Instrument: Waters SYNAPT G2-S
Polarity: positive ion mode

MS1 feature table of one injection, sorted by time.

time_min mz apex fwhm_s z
11.27 411.146 3.3e2 17 -
11.27 253.178 2.8e2 19 -
11.27 281.247 2.5e2 12 -
11.27 134.064 2.3e2 11 -
11.27 263.235 1.8e2 14 -
11.30 250.175 4.4e2 70 -
11.30 195.025 3.4e2 29 -
11.30 91.047 3.2e2 17 -
11.30 199.163 2.7e2 26 -
11.30 368.268 1.6e2 21 -
11.35 135.111 5.2e2 21 -
11.35 163.034 4.9e2 11 -
11.35 339.182 2.8e2 18 -
11.35 81.062 2.4e2 21 -
11.38 153.122 3.5e2 29 -
11.38 245.150 3.3e2 44 -
11.38 205.154 3.0e2 40 -
11.38 199.128 2.9e2 13 -
11.38 159.110 2.5e2 23 -
11.38 259.166 2.3e2 20 -
11.38 273.183 2.1e2 25 -
11.40 428.382 4.4e2 13 -
11.40 88.994 4.4e2 15 -
11.40 367.339 3.8e2 20 -
11.40 385.352 3.6e2 18 -
11.40 287.198 3.6e2 10 -
11.40 275.161 3.2e2 11 -
11.40 163.142 2.7e2 15 -
11.40 225.109 2.6e2 21 -
11.42 140.986 5.2e2 9 -
11.42 339.161 5.2e2 21 -
11.42 223.166 4.1e2 13 -
11.42 181.154 3.3e2 37 -
11.42 291.193 3.3e2 44 -
11.42 265.251 3.2e2 31 -
11.42 179.030 3.1e2 17 -
11.42 201.123 2.8e2 15 -
11.42 395.173 2.3e2 10 -
11.45 271.081 5.4e2 7 -
11.45 839.336 5.4e2 29 -
11.45 427.285 5.1e2 11 -
11.45 267.195 3.9e2 8 -
11.45 398.169 3.7e2 39 -
11.45 199.176 3.5e2 12 -
11.45 449.164 3.5e2 13 -
11.45 199.143 3.3e2 13 -
11.45 237.217 3.0e2 19 -
11.45 415.134 2.1e2 16 -
11.45 152.111 2.0e2 12 -
11.48 295.189 4.5e2 22 -
11.48 142.979 4.5e2 21 -
11.48 465.253 3.9e2 22 -
11.48 324.196 3.1e2 23 -
11.48 165.108 2.4e2 12 -
11.52 167.014 3.6e2 42 -
11.52 150.096 3.2e2 18 -
11.52 561.271 2.4e2 13 -
11.52 99.953 2.3e2 61 -
11.57 269.189 4.0e2 22 -
11.57 307.190 2.8e2 25 -
11.57 91.022 2.6e2 13 -
11.57 219.205 1.9e2 12 -
11.59 145.948 4.2e2 49 -
11.59 783.349 4.1e2 13 -
11.59 248.862 3.3e2 11 -
11.61 752.616 4.0e2 84 -
11.61 662.294 3.6e2 6 -
11.61 155.100 3.1e2 21 -
11.61 180.120 2.3e2 8 -
11.61 157.093 1.8e2 15 -
11.63 335.220 4.2e2 6 -
11.63 818.399 4.0e2 12 -
11.63 81.063 3.9e2 11 -
11.63 235.203 3.9e2 4 -
11.63 209.093 3.6e2 16 -
11.63 237.073 2.8e2 26 -
11.63 131.078 2.7e2 14 -
11.63 174.144 2.6e2 13 -
11.63 265.177 2.5e2 14 -
11.63 301.215 2.3e2 20 -
11.66 372.191 3.5e2 40 -
11.66 179.081 2.9e2 8 -
11.69 253.213 5.2e2 26 -
11.69 207.170 4.8e2 19 -
11.69 165.157 2.3e2 10 -
11.73 218.150 5.0e2 22 -
11.73 135.111 4.9e2 9 -
11.73 398.169 4.6e2 13 -
11.73 109.962 3.7e2 16 -
11.73 213.106 2.9e2 11 -
11.73 414.145 2.9e2 36 -
11.73 223.203 2.2e2 22 -
11.73 253.104 2.1e2 21 -
11.78 605.370 5.0e2 20 -
11.78 140.985 5.0e2 16 -
11.78 451.284 4.7e2 23 -
11.78 633.272 3.1e2 13 -
11.78 307.224 2.7e2 17 -
11.78 151.018 2.6e2 18 -
11.82 158.091 4.8e2 36 -
